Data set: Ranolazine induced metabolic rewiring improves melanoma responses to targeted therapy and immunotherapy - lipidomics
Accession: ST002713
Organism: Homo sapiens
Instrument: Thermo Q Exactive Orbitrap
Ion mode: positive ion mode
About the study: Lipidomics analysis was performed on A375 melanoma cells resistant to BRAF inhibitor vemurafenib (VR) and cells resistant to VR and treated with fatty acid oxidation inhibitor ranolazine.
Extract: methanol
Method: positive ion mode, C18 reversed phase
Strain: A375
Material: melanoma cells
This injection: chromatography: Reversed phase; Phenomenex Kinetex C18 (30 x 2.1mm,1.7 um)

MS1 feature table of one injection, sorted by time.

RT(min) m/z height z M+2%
3.40 337.2743 3.8e4 - -
3.42 425.3996 1.1e5 - -
3.42 308.1862 3.9e4 - -
3.44 281.2481 5.3e4 - -
3.44 249.1489 4.9e4 - -
3.44 406.2443 4.6e4 - -
3.44 313.2381 4.2e4 - -
3.46 740.6770 1.6e5 - -
3.46 436.2551 4.2e4 - -
3.49 863.6929 2.2e5 1 -
3.49 726.6970 2.0e5 - -
3.49 399.1785 5.9e4 - -
3.49 211.0970 5.8e4 - -
3.49 171.0655 5.5e4 - -
3.49 346.1865 4.7e4 - -
3.49 248.1498 3.5e4 - -
3.51 806.7238 2.1e5 1 -
3.51 868.7399 1.5e5 - -
3.51 520.5096 7.3e4 - -
3.51 316.1762 5.5e4 - -
3.51 262.1655 4.6e4 - -
3.51 273.1337 4.0e4 - -
3.53 894.7550 2.7e5 - -
3.53 844.7394 2.7e5 1 -
3.53 920.7700 1.9e5 - -
3.55 782.7234 2.6e5 - -
3.55 183.1859 2.5e5 - -
3.55 884.7711 2.2e5 - -
3.55 221.2225 1.9e5 - -
3.55 1051.9149 1.5e5 1 -
3.55 251.1281 9.5e4 - -
3.55 277.2853 8.8e4 - -
3.55 155.0705 7.7e4 - -
3.57 290.1602 2.9e5 - -
3.57 478.3172 2.2e5 - -
3.57 227.1281 2.1e5 - -
3.57 478.3894 1.8e5 - -
3.57 155.1068 1.8e5 - -
3.57 521.4569 1.6e5 - -
3.57 284.2952 1.4e5 - -
